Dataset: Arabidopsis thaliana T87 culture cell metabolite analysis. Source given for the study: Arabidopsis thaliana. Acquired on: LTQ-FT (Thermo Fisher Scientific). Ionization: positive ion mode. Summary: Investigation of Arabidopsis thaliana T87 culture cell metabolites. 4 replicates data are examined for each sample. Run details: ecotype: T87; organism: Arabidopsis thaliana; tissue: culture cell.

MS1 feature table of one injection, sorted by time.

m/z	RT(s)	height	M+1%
1034.480	2013	3.8e4	135
987.639	2013	3.7e4	-
988.502	2013	3.3e4	-
1086.256	2013	2.9e4	-
1143.374	2013	2.3e4	-
1143.108	2014	3.5e4	-
1086.498	2015	2.5e4	-
987.501	2015	2.3e4	-
1206.728	2015	2.2e4	-
869.202	2016	3.5e4	-
905.504	2017	3.1e4	-
944.917	2018	3.8e4	-
1086.204	2019	2.8e4	-
1088.403	2019	2.2e4	-
1034.810	2019	2.1e4	-
987.869	2020	2.0e4	-
1034.906	2022	3.8e4	-
804.929	2022	3.0e4	-
1086.254	2025	2.8e4	-
